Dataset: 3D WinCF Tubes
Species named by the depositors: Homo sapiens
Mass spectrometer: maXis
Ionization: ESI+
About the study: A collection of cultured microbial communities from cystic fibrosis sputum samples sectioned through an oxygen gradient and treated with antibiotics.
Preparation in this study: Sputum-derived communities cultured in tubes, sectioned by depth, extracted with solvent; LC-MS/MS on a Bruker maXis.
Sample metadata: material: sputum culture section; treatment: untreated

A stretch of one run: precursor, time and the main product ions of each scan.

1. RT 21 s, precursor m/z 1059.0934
peakList <- data.frame(masses = c(93.064, 103.051, 112.891, 114.888, 121.061, 122.063, 138.087, 139.042, 139.095, 185.067, 194.032, 204.039, 325.103, 798.548, 828.729, 886.491, 918.456, 922.012, 922.160, 923.009),
  heights = c(6, 5, 18, 11, 89, 11, 100, 5, 8, 8, 8, 8, 8, 7, 8, 7, 7, 40, 8, 13))

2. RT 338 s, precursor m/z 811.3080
peakList <- data.frame(masses = c(100.911, 107.963, 161.020, 187.067, 242.817, 391.346, 409.164, 425.136, 426.137, 427.145, 459.333, 493.288, 501.223, 509.090, 558.334, 568.943, 571.055, 598.102, 606.992, 608.094, 628.876, 682.966),
  heights = c(3, 6, 4, 3, 5, 3, 3, 100, 34, 16, 4, 3, 3, 4, 4, 5, 4, 4, 3, 4, 3, 3))

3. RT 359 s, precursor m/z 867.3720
peakList <- data.frame(masses = c(110.064, 120.076, 162.048, 174.042, 235.077, 270.197, 281.958, 302.078, 437.193, 438.191, 440.233, 453.169, 454.171, 454.233, 455.170, 455.244, 456.173, 494.305, 635.038, 672.189, 675.052, 702.850),
  heights = c(2, 2, 2, 2, 2, 2, 2, 2, 9, 2, 3, 100, 26, 5, 13, 2, 4, 2, 2, 2, 2, 2))

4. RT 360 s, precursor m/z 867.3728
peakList <- data.frame(masses = c(160.836, 174.121, 198.120, 252.897, 267.157, 333.384, 364.831, 394.823, 412.756, 431.274, 437.191, 438.204, 452.703, 453.168, 453.256, 454.170, 455.167, 456.165, 457.149, 458.529, 565.133, 791.861),
  heights = c(1, 1, 2, 1, 1, 1, 1, 1, 2, 1, 6, 2, 1, 100, 3, 32, 14, 3, 1, 1, 1, 1))

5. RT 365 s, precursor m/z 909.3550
peakList <- data.frame(masses = c(304.081, 366.328, 433.237, 437.194, 438.199, 471.188, 483.190, 485.798, 489.125, 491.132, 492.136, 494.216, 495.148, 495.281, 496.152, 496.326, 497.152, 497.247, 499.160, 500.159, 509.135, 607.335),
  heights = c(5, 6, 8, 100, 25, 5, 6, 6, 11, 6, 9, 7, 21, 6, 6, 8, 8, 6, 28, 10, 6, 6))

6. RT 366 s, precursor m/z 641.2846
peakList <- data.frame(masses = c(119.080, 166.034, 175.037, 184.053, 211.066, 220.070, 223.127, 230.139, 233.074, 242.075, 300.110, 301.110, 309.121, 321.118, 367.149, 387.654, 434.185, 434.685, 435.191, 435.694, 437.187, 548.164),
  heights = c(39, 9, 9, 11, 10, 9, 9, 10, 41, 9, 100, 31, 9, 9, 60, 13, 62, 43, 13, 9, 21, 9))

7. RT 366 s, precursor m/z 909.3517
peakList <- data.frame(masses = c(198.094, 300.115, 320.339, 415.201, 437.194, 437.261, 438.195, 459.278, 475.405, 478.311, 485.237, 491.132, 492.130, 495.150, 496.156, 496.241, 497.155, 499.161, 500.167, 500.942, 511.137, 515.154),
  heights = c(5, 12, 5, 10, 100, 6, 23, 5, 5, 5, 6, 22, 10, 17, 8, 6, 9, 38, 6, 6, 5, 5))

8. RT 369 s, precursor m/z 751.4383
peakList <- data.frame(masses = c(81.064, 115.955, 119.084, 142.996, 199.106, 267.140, 305.056, 334.172, 335.070, 335.212, 336.225, 337.231, 337.277, 338.235, 341.288, 436.138, 437.193, 438.199, 439.204, 577.514, 578.513, 606.547),
  heights = c(3, 3, 7, 3, 3, 4, 3, 3, 6, 4, 6, 12, 6, 4, 3, 3, 100, 29, 9, 5, 3, 4))

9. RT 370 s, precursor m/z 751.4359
peakList <- data.frame(masses = c(119.082, 162.046, 184.068, 203.021, 255.833, 335.034, 335.220, 336.185, 337.243, 338.167, 415.217, 417.227, 437.194, 437.285, 438.195, 439.212, 439.250, 564.504, 577.522, 594.209, 640.138, 709.352),
  heights = c(14, 4, 4, 5, 5, 4, 12, 7, 5, 6, 4, 6, 100, 4, 40, 8, 5, 4, 6, 5, 4, 4))

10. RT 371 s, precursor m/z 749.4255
peakList <- data.frame(masses = c(109.067, 134.065, 149.127, 218.055, 222.990, 247.170, 296.127, 335.221, 337.232, 365.264, 400.165, 415.217, 420.050, 437.195, 438.197, 439.198, 449.912, 453.211, 517.354, 525.069, 716.379, 747.445),
  heights = c(6, 5, 4, 5, 5, 5, 5, 4, 5, 5, 4, 10, 6, 100, 33, 8, 4, 4, 4, 4, 5, 5))

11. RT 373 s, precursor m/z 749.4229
peakList <- data.frame(masses = c(82.941, 86.094, 120.073, 123.109, 148.056, 224.891, 333.220, 334.190, 334.703, 335.217, 365.355, 416.209, 436.761, 437.194, 438.195, 439.199, 453.943, 471.171, 532.919, 535.193, 555.093, 579.183),
  heights = c(8, 9, 8, 10, 7, 8, 7, 7, 7, 28, 7, 21, 7, 100, 49, 9, 7, 7, 8, 7, 7, 7))

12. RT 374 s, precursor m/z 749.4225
peakList <- data.frame(masses = c(113.128, 119.078, 128.077, 134.991, 140.116, 173.015, 187.107, 188.058, 261.038, 290.913, 335.217, 358.944, 362.284, 437.192, 438.196, 440.838, 509.117, 515.127, 533.883, 540.235, 560.092, 627.128),
  heights = c(8, 11, 9, 10, 8, 9, 10, 8, 7, 8, 13, 9, 8, 100, 29, 7, 8, 8, 7, 7, 7, 8))

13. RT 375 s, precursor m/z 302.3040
peakList <- data.frame(masses = c(100.042, 102.082, 116.062, 118.082, 118.913, 123.072, 123.116, 133.058, 137.083, 145.043, 157.064, 174.131, 185.095, 188.899, 200.151, 213.128, 247.073, 258.274, 284.256, 284.282, 285.304, 302.305),
  heights = c(16, 9, 15, 12, 14, 12, 17, 11, 14, 15, 6, 17, 12, 12, 10, 11, 18, 8, 12, 16, 10, 100))

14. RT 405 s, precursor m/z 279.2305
peakList <- data.frame(masses = c(82.067, 91.053, 97.985, 109.059, 109.075, 109.097, 110.089, 118.914, 135.052, 136.925, 136.992, 150.092, 153.074, 178.075, 183.121, 193.093, 195.086, 205.092, 206.860, 224.127, 251.143, 266.173),
  heights = c(13, 19, 17, 12, 13, 16, 12, 15, 15, 13, 14, 13, 20, 16, 13, 17, 46, 12, 12, 100, 16, 13))

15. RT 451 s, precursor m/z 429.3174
peakList <- data.frame(masses = c(98.979, 123.074, 123.142, 129.132, 136.067, 141.061, 149.118, 167.069, 168.075, 209.082, 222.118, 226.917, 240.123, 321.318, 324.325, 348.272, 353.193, 354.304, 371.196, 382.175, 410.312, 429.319),
  heights = c(14, 16, 13, 13, 17, 12, 12, 13, 14, 12, 12, 15, 12, 13, 14, 12, 13, 13, 13, 12, 13, 100))

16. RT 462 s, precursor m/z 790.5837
peakList <- data.frame(masses = c(71.088, 87.054, 133.079, 177.111, 184.071, 185.072, 186.076, 255.042, 261.160, 394.219, 412.240, 445.382, 487.298, 488.326, 490.331, 491.335, 528.262, 603.525, 605.543, 725.442, 787.605, 788.602),
  heights = c(6, 5, 8, 13, 100, 12, 7, 5, 5, 6, 6, 5, 8, 5, 5, 5, 6, 6, 17, 6, 7, 6))

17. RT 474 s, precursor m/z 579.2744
peakList <- data.frame(masses = c(84.073, 93.010, 107.077, 116.054, 120.082, 133.003, 189.103, 205.097, 252.148, 291.035, 304.231, 324.208, 407.192, 412.373, 467.399, 520.234, 529.332, 529.419, 550.359, 576.412, 577.521, 579.274),
  heights = c(10, 8, 9, 9, 10, 10, 11, 8, 12, 11, 10, 9, 9, 8, 8, 8, 8, 9, 8, 15, 8, 100))

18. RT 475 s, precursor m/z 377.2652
peakList <- data.frame(masses = c(86.090, 95.082, 105.066, 108.091, 109.102, 120.076, 129.060, 133.058, 135.112, 136.112, 144.085, 157.098, 182.086, 186.972, 194.096, 195.097, 202.113, 226.142, 254.138, 309.174, 317.223, 345.758),
  heights = c(74, 51, 63, 100, 68, 63, 53, 66, 54, 52, 62, 61, 66, 54, 73, 54, 54, 66, 60, 52, 63, 52))

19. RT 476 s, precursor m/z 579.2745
peakList <- data.frame(masses = c(120.088, 125.064, 126.036, 184.068, 216.133, 218.916, 224.069, 281.877, 282.195, 341.299, 351.257, 364.330, 404.195, 437.189, 437.359, 440.425, 492.869, 561.271, 562.265, 576.418, 577.508, 579.274),
  heights = c(7, 6, 8, 7, 6, 8, 6, 7, 8, 6, 8, 6, 7, 8, 7, 8, 7, 8, 7, 9, 9, 100))

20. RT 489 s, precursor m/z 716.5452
peakList <- data.frame(masses = c(89.054, 95.080, 109.094, 133.079, 134.099, 135.112, 177.113, 184.072, 221.134, 233.249, 239.237, 301.153, 334.169, 339.291, 377.277, 441.275, 503.307, 575.499, 576.543, 577.517, 578.523, 579.526),
  heights = c(25, 18, 20, 35, 19, 20, 15, 93, 29, 14, 16, 16, 16, 17, 20, 16, 15, 29, 26, 100, 68, 20))

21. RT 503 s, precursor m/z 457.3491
peakList <- data.frame(masses = c(121.099, 132.102, 168.079, 188.063, 190.037, 198.212, 211.090, 227.091, 235.092, 240.238, 261.125, 261.180, 326.312, 331.221, 345.798, 378.316, 382.346, 392.326, 413.282, 427.662, 439.349, 457.349),
  heights = c(4, 5, 7, 4, 4, 4, 4, 4, 5, 5, 4, 4, 4, 4, 4, 12, 4, 7, 4, 4, 4, 100))

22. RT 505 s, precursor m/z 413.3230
peakList <- data.frame(masses = c(110.093, 120.095, 125.091, 133.061, 135.038, 137.055, 149.129, 166.005, 167.061, 184.071, 188.082, 212.102, 219.154, 252.269, 260.057, 270.079, 298.273, 347.293, 353.280, 369.157, 411.316, 413.322),
  heights = c(7, 10, 8, 11, 9, 8, 8, 11, 8, 9, 8, 7, 7, 11, 7, 11, 16, 8, 8, 7, 10, 100))

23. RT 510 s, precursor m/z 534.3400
peakList <- data.frame(masses = c(121.095, 122.977, 139.144, 173.073, 175.117, 186.978, 206.086, 221.116, 222.106, 228.967, 252.073, 277.113, 282.272, 336.226, 347.342, 357.184, 396.718, 422.214, 423.249, 477.333, 504.041, 534.340),
  heights = c(6, 6, 6, 6, 8, 8, 6, 6, 9, 7, 7, 6, 6, 6, 6, 6, 6, 25, 6, 6, 7, 100))

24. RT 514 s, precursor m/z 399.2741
peakList <- data.frame(masses = c(79.047, 97.058, 109.026, 116.043, 121.099, 125.061, 132.099, 133.070, 135.119, 136.047, 138.825, 153.051, 154.055, 167.097, 191.148, 211.142, 227.121, 240.093, 264.263, 279.188, 294.315, 319.063),
  heights = c(8, 9, 9, 10, 10, 8, 8, 9, 11, 9, 10, 100, 12, 7, 12, 7, 9, 9, 12, 8, 11, 7))

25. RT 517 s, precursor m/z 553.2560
peakList <- data.frame(masses = c(95.042, 102.084, 105.062, 121.093, 124.991, 129.055, 133.079, 140.069, 173.130, 207.096, 211.113, 218.123, 266.108, 279.084, 291.103, 327.200, 385.240, 389.297, 419.177, 443.350, 445.181, 553.258),
  heights = c(9, 9, 10, 9, 10, 9, 12, 11, 11, 9, 8, 8, 8, 8, 8, 10, 8, 8, 12, 9, 8, 100))

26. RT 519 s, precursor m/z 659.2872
peakList <- data.frame(masses = c(117.093, 119.083, 159.081, 162.127, 178.107, 234.164, 249.243, 252.231, 263.266, 267.121, 268.119, 269.142, 323.185, 324.194, 325.189, 420.372, 471.241, 496.335, 583.259, 639.314, 656.452, 659.287),
  heights = c(13, 12, 13, 13, 13, 12, 11, 14, 11, 14, 18, 11, 20, 12, 15, 12, 11, 10, 17, 15, 15, 100))

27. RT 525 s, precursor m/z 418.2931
peakList <- data.frame(masses = c(79.048, 82.049, 97.023, 107.049, 109.063, 122.053, 125.054, 131.080, 153.051, 154.051, 171.064, 172.070, 184.072, 205.114, 217.979, 306.165, 309.128, 338.080, 361.234, 375.379, 403.361, 418.292),
  heights = c(38, 18, 43, 19, 22, 21, 28, 20, 86, 18, 44, 20, 26, 18, 20, 26, 27, 18, 25, 18, 21, 100))

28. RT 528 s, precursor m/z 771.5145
peakList <- data.frame(masses = c(84.073, 124.992, 133.077, 158.017, 184.072, 185.077, 195.002, 206.938, 216.125, 397.264, 423.692, 461.326, 506.342, 521.323, 544.370, 566.548, 577.518, 578.525, 635.586, 711.526, 769.533, 771.517),
  heights = c(11, 10, 11, 12, 100, 12, 69, 12, 10, 10, 13, 10, 13, 11, 11, 10, 14, 15, 12, 12, 12, 15))

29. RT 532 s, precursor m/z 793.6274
peakList <- data.frame(masses = c(60.008, 121.095, 123.112, 127.017, 164.102, 164.122, 183.837, 184.072, 192.142, 194.144, 221.173, 236.166, 248.168, 250.176, 266.166, 266.264, 356.189, 408.309, 605.548, 606.548, 648.489, 730.446),
  heights = c(14, 13, 14, 19, 13, 15, 14, 100, 15, 16, 24, 20, 21, 54, 32, 14, 15, 25, 35, 23, 14, 13))

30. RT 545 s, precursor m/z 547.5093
peakList <- data.frame(masses = c(110.098, 120.080, 161.055, 163.054, 175.108, 204.184, 211.041, 225.074, 240.102, 259.246, 276.158, 322.161, 325.218, 378.232, 416.242, 425.412, 434.249, 435.255, 436.264, 447.874, 489.322, 544.355),
  heights = c(39, 38, 34, 35, 49, 34, 34, 62, 35, 36, 76, 74, 35, 50, 88, 34, 95, 37, 40, 44, 100, 46))

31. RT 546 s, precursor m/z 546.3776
peakList <- data.frame(masses = c(120.076, 151.070, 168.119, 175.069, 179.061, 183.151, 191.143, 196.024, 219.173, 225.080, 241.095, 244.136, 310.231, 320.109, 377.189, 416.242, 432.246, 434.247, 435.255, 544.360, 544.551, 546.375),
  heights = c(11, 12, 11, 11, 11, 11, 11, 12, 12, 27, 12, 12, 11, 15, 15, 20, 19, 49, 13, 36, 11, 100))

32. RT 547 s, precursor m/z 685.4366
peakList <- data.frame(masses = c(61.030, 117.085, 155.100, 159.131, 177.105, 184.070, 196.141, 211.044, 233.169, 278.136, 300.164, 318.167, 323.103, 327.223, 337.265, 405.332, 405.408, 447.200, 459.292, 678.720, 682.527, 685.432),
  heights = c(17, 16, 15, 16, 16, 60, 16, 18, 15, 15, 15, 21, 16, 79, 15, 16, 19, 17, 17, 15, 16, 100))

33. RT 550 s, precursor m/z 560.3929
peakList <- data.frame(masses = c(83.077, 120.073, 175.077, 181.792, 211.093, 221.080, 222.080, 232.103, 239.089, 318.130, 334.121, 339.103, 413.293, 430.244, 446.251, 446.290, 447.256, 448.278, 451.236, 517.323, 558.380, 560.391),
  heights = c(15, 14, 14, 18, 18, 24, 17, 16, 27, 14, 24, 20, 14, 20, 38, 16, 18, 27, 17, 14, 54, 100))

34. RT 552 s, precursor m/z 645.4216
peakList <- data.frame(masses = c(85.069, 114.107, 148.044, 156.144, 167.069, 195.079, 247.106, 249.071, 259.996, 266.086, 271.220, 297.238, 337.113, 340.213, 411.292, 428.303, 472.274, 474.287, 514.280, 584.395, 586.408, 645.424),
  heights = c(16, 11, 12, 12, 12, 12, 14, 13, 12, 12, 12, 20, 13, 12, 14, 12, 25, 18, 12, 38, 41, 100))

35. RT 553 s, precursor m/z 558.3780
peakList <- data.frame(masses = c(114.088, 166.081, 193.077, 206.089, 219.063, 239.089, 249.111, 259.138, 279.224, 286.173, 305.158, 334.132, 440.354, 446.257, 447.262, 448.270, 449.217, 496.384, 542.414, 553.344, 556.469, 558.376),
  heights = c(16, 15, 18, 15, 26, 26, 21, 16, 15, 18, 15, 31, 17, 48, 21, 34, 22, 15, 15, 16, 21, 100))

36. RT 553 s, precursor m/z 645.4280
peakList <- data.frame(masses = c(125.094, 178.117, 199.162, 203.072, 205.086, 211.099, 265.101, 271.228, 274.155, 297.244, 298.173, 362.285, 417.257, 472.274, 473.297, 509.266, 533.340, 584.387, 585.404, 586.406, 613.544, 645.422),
  heights = c(34, 31, 32, 32, 32, 38, 45, 46, 36, 35, 35, 35, 33, 46, 35, 33, 40, 75, 52, 39, 34, 100))

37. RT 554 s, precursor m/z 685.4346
peakList <- data.frame(masses = c(107.058, 169.827, 184.072, 205.124, 219.179, 220.182, 279.124, 280.120, 297.130, 305.105, 320.143, 330.162, 333.185, 335.185, 345.236, 445.183, 446.187, 501.251, 502.235, 609.422, 639.444, 685.432),
  heights = c(18, 13, 14, 15, 20, 16, 60, 16, 12, 13, 13, 15, 13, 27, 17, 100, 28, 21, 15, 17, 13, 82))

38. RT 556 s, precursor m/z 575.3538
peakList <- data.frame(masses = c(95.084, 151.115, 205.084, 223.099, 251.089, 266.247, 348.138, 349.184, 351.101, 403.210, 404.212, 428.800, 460.262, 460.294, 462.284, 463.225, 464.234, 465.235, 475.357, 515.335, 573.421, 575.355),
  heights = c(13, 12, 14, 12, 43, 13, 16, 12, 12, 28, 13, 12, 14, 12, 12, 31, 15, 17, 13, 24, 19, 100))

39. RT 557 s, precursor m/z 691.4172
peakList <- data.frame(masses = c(48.020, 133.083, 153.123, 184.070, 184.987, 216.057, 224.126, 280.128, 340.301, 349.170, 353.260, 374.173, 446.188, 447.197, 455.278, 549.482, 551.503, 578.539, 595.566, 642.115, 689.490, 691.419),
  heights = c(8, 8, 9, 30, 8, 10, 9, 13, 9, 9, 8, 8, 16, 8, 8, 9, 21, 11, 8, 8, 17, 100))

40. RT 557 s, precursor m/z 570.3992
peakList <- data.frame(masses = c(83.077, 161.094, 177.086, 184.066, 187.071, 189.088, 205.082, 223.093, 233.081, 251.092, 252.091, 252.135, 252.284, 269.094, 270.103, 320.197, 367.311, 381.213, 407.236, 460.259, 460.319, 462.286),
  heights = c(7, 12, 10, 10, 13, 10, 29, 19, 11, 100, 25, 7, 7, 12, 9, 7, 6, 9, 10, 7, 6, 12))

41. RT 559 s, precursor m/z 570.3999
peakList <- data.frame(masses = c(161.090, 180.190, 184.074, 187.073, 188.145, 205.085, 211.078, 214.992, 223.095, 224.101, 233.080, 235.109, 246.149, 251.090, 252.095, 253.094, 269.102, 292.153, 294.232, 459.255, 460.269, 462.282),
  heights = c(11, 8, 7, 11, 8, 32, 9, 8, 12, 9, 16, 6, 7, 100, 23, 6, 35, 8, 6, 7, 14, 6))

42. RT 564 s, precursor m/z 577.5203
peakList <- data.frame(masses = c(97.060, 125.000, 130.083, 170.154, 175.140, 215.065, 241.070, 251.088, 277.218, 282.279, 300.243, 351.099, 404.212, 463.227, 464.221, 465.256, 467.268, 482.296, 515.336, 575.355, 575.518, 577.514),
  heights = c(12, 14, 13, 13, 11, 12, 16, 18, 11, 11, 12, 12, 11, 15, 15, 16, 13, 11, 22, 100, 21, 13))

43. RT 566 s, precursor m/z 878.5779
peakList <- data.frame(masses = c(184.071, 415.175, 416.177, 471.240, 472.244, 527.302, 528.299, 529.313, 563.231, 564.217, 577.521, 581.240, 582.246, 583.361, 619.296, 637.302, 676.347, 689.657, 693.360, 694.364, 731.418, 749.421),
  heights = c(48, 77, 19, 54, 28, 100, 51, 20, 17, 18, 23, 52, 17, 38, 32, 57, 23, 22, 25, 23, 30, 33))

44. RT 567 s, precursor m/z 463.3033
peakList <- data.frame(masses = c(109.092, 140.893, 141.044, 147.042, 151.086, 157.052, 171.172, 181.048, 183.059, 197.131, 215.176, 247.089, 277.106, 293.257, 311.124, 351.175, 353.183, 361.328, 407.240, 408.248, 421.330, 463.303),
  heights = c(4, 4, 5, 5, 4, 4, 4, 4, 4, 5, 4, 4, 4, 4, 5, 46, 4, 4, 5, 5, 5, 100))

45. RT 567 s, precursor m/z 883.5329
peakList <- data.frame(masses = c(184.072, 207.997, 278.185, 305.984, 415.173, 459.266, 463.308, 472.239, 480.878, 483.248, 485.277, 527.309, 528.299, 582.229, 585.372, 605.544, 619.286, 620.300, 638.299, 694.354, 756.540, 883.531),
  heights = c(19, 14, 8, 14, 17, 10, 11, 13, 9, 9, 9, 10, 10, 13, 16, 9, 12, 9, 15, 12, 9, 100))

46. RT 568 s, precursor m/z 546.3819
peakList <- data.frame(masses = c(137.060, 139.074, 161.054, 163.073, 165.053, 168.073, 179.067, 181.085, 183.063, 185.078, 207.063, 209.076, 225.072, 377.190, 432.240, 434.252, 435.265, 437.212, 438.218, 489.319, 490.316, 544.361),
  heights = c(30, 24, 27, 22, 20, 22, 26, 22, 100, 19, 62, 27, 93, 22, 21, 36, 15, 17, 15, 30, 20, 19))

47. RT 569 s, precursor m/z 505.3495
peakList <- data.frame(masses = c(112.113, 120.964, 121.095, 124.084, 136.077, 168.122, 177.124, 218.111, 220.123, 255.172, 263.088, 293.217, 337.265, 392.354, 393.224, 400.237, 403.344, 447.344, 461.257, 502.332, 503.352, 505.350),
  heights = c(18, 18, 13, 16, 15, 14, 14, 15, 19, 15, 14, 15, 14, 13, 53, 15, 13, 16, 13, 13, 17, 100))

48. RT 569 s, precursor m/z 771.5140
peakList <- data.frame(masses = c(102.098, 135.112, 158.112, 184.071, 185.074, 195.001, 203.177, 242.285, 264.266, 280.105, 293.006, 335.234, 350.285, 415.240, 446.003, 489.257, 519.486, 579.522, 629.535, 631.522, 633.584, 768.559),
  heights = c(5, 5, 6, 100, 8, 44, 5, 5, 7, 5, 5, 5, 5, 6, 5, 5, 5, 7, 5, 5, 16, 7))

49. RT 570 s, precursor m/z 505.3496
peakList <- data.frame(masses = c(95.080, 133.070, 161.128, 162.046, 192.180, 213.128, 223.100, 371.165, 378.241, 391.217, 391.244, 391.653, 393.226, 394.229, 395.232, 449.305, 459.389, 464.375, 469.172, 497.359, 503.321, 505.347),
  heights = c(12, 9, 10, 10, 8, 9, 8, 9, 11, 8, 8, 13, 26, 17, 10, 8, 10, 9, 8, 9, 15, 100))

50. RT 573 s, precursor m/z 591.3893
peakList <- data.frame(masses = c(97.093, 121.064, 121.097, 133.083, 146.093, 173.837, 174.900, 177.108, 184.074, 253.302, 274.138, 293.172, 366.157, 367.128, 413.296, 478.274, 479.271, 539.445, 588.530, 589.388, 589.571, 591.391),
  heights = c(15, 12, 12, 14, 12, 12, 12, 11, 19, 12, 11, 14, 12, 15, 13, 42, 25, 12, 14, 25, 12, 100))

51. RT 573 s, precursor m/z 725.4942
peakList <- data.frame(masses = c(101.066, 120.960, 184.072, 272.162, 300.156, 306.170, 318.172, 324.179, 328.156, 346.167, 347.169, 364.176, 384.200, 402.228, 420.239, 476.297, 477.299, 666.490, 668.474, 685.439, 686.437, 687.441),
  heights = c(89, 24, 100, 22, 37, 36, 45, 22, 35, 86, 37, 41, 23, 24, 45, 20, 24, 23, 22, 95, 25, 28))

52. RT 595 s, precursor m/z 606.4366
peakList <- data.frame(masses = c(159.116, 161.090, 189.125, 190.121, 217.118, 235.130, 258.148, 259.156, 263.128, 276.158, 277.163, 322.164, 323.169, 336.185, 336.258, 337.182, 434.291, 435.299, 468.315, 494.310, 589.543, 606.440),
  heights = c(18, 17, 42, 37, 18, 35, 40, 26, 20, 100, 22, 74, 22, 25, 16, 27, 52, 30, 16, 33, 17, 60))

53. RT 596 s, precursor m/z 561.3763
peakList <- data.frame(masses = c(83.079, 101.067, 120.084, 137.125, 154.081, 237.107, 238.121, 255.226, 271.158, 320.307, 337.126, 385.326, 404.309, 408.320, 448.267, 517.392, 518.404, 521.388, 559.386, 559.442, 559.517, 561.377),
  heights = c(15, 33, 13, 12, 11, 44, 13, 13, 12, 12, 12, 12, 14, 17, 15, 15, 24, 12, 23, 47, 24, 100))

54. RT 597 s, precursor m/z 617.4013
peakList <- data.frame(masses = c(151.093, 173.091, 222.140, 248.243, 255.255, 305.203, 305.296, 335.218, 336.222, 393.150, 418.365, 486.351, 505.279, 508.338, 562.342, 585.765, 598.988, 614.590, 615.424, 615.474, 615.582, 617.404),
  heights = c(7, 8, 9, 7, 8, 7, 7, 10, 8, 18, 7, 9, 36, 8, 10, 9, 7, 7, 9, 10, 11, 100))

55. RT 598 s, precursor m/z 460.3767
peakList <- data.frame(masses = c(121.099, 122.053, 125.065, 136.082, 145.096, 147.006, 151.076, 170.084, 176.057, 176.107, 179.066, 191.066, 204.071, 240.124, 256.813, 258.047, 342.281, 344.288, 373.206, 418.329, 457.670, 460.377),
  heights = c(12, 12, 12, 11, 12, 10, 12, 14, 10, 12, 11, 12, 11, 11, 15, 11, 10, 10, 11, 46, 10, 100))

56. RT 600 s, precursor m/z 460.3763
peakList <- data.frame(masses = c(104.101, 105.060, 139.068, 148.121, 180.970, 187.932, 193.091, 198.999, 225.088, 318.783, 324.147, 347.327, 359.207, 402.423, 412.333, 416.334, 418.330, 418.393, 419.325, 457.261, 458.319, 460.376),
  heights = c(12, 13, 14, 11, 11, 15, 11, 15, 12, 17, 13, 11, 15, 14, 12, 12, 87, 13, 50, 11, 12, 100))

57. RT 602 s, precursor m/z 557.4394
peakList <- data.frame(masses = c(60.914, 90.056, 121.093, 134.090, 134.996, 146.099, 148.059, 150.088, 196.063, 199.982, 237.115, 264.268, 267.186, 377.932, 420.404, 430.338, 473.388, 513.960, 554.575, 555.447, 555.569, 557.439),
  heights = c(10, 10, 9, 10, 11, 12, 11, 9, 9, 11, 9, 16, 12, 10, 9, 11, 9, 10, 15, 15, 10, 100))

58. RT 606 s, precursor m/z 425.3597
peakList <- data.frame(masses = c(142.116, 151.142, 155.038, 173.133, 228.261, 242.081, 281.131, 291.711, 322.342, 337.144, 365.189, 377.361, 393.217, 406.204, 408.415, 410.333, 419.716, 422.772, 423.721, 425.361),
  heights = c(3, 3, 3, 3, 2, 1, 2, 3, 2, 2, 3, 1, 2, 2, 2, 2, 2, 2, 2, 100))

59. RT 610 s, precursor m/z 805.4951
peakList <- data.frame(masses = c(113.058, 124.996, 136.086, 184.071, 184.101, 185.070, 186.076, 205.114, 284.002, 285.002, 409.182, 415.179, 471.245, 472.237, 527.301, 528.308, 563.236, 661.611, 662.619, 745.521, 803.548, 805.503),
  heights = c(7, 8, 7, 100, 5, 8, 8, 5, 11, 5, 5, 12, 12, 5, 8, 7, 5, 9, 9, 9, 5, 11))

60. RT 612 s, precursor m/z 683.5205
peakList <- data.frame(masses = c(187.072, 205.084, 223.093, 233.079, 234.144, 251.090, 252.093, 260.122, 262.141, 269.101, 270.103, 280.150, 290.135, 306.131, 308.149, 309.151, 325.164, 326.164, 348.145, 363.210, 364.214, 381.234),
  heights = c(12, 21, 12, 25, 6, 100, 11, 8, 8, 90, 13, 6, 12, 13, 40, 12, 42, 7, 9, 6, 6, 6))

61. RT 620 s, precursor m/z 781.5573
peakList <- data.frame(masses = c(146.979, 184.083, 207.129, 295.124, 300.162, 301.160, 318.170, 328.156, 337.185, 346.166, 347.169, 364.175, 365.178, 402.231, 420.238, 476.296, 542.493, 592.394, 605.400, 725.548, 726.489, 726.549),
  heights = c(20, 12, 10, 13, 19, 14, 25, 17, 10, 100, 37, 76, 11, 19, 84, 10, 11, 10, 11, 13, 11, 13))

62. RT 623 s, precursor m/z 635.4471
peakList <- data.frame(masses = c(84.075, 93.064, 107.077, 170.084, 173.155, 252.267, 262.251, 264.266, 266.274, 279.171, 380.239, 409.182, 521.312, 522.312, 523.321, 565.435, 574.652, 575.000, 618.546, 633.438, 633.617, 635.454),
  heights = c(14, 22, 13, 15, 14, 13, 12, 41, 13, 13, 14, 20, 18, 13, 29, 13, 12, 12, 13, 100, 16, 52))

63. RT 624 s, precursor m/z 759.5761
peakList <- data.frame(masses = c(95.080, 126.118, 132.099, 151.010, 164.102, 180.153, 181.106, 184.071, 186.079, 193.168, 227.124, 248.240, 253.082, 253.119, 254.070, 271.087, 307.022, 339.294, 617.511, 647.443, 648.441, 759.574),
  heights = c(5, 6, 5, 5, 5, 6, 5, 100, 5, 6, 5, 5, 5, 5, 5, 5, 5, 9, 6, 6, 7, 65))
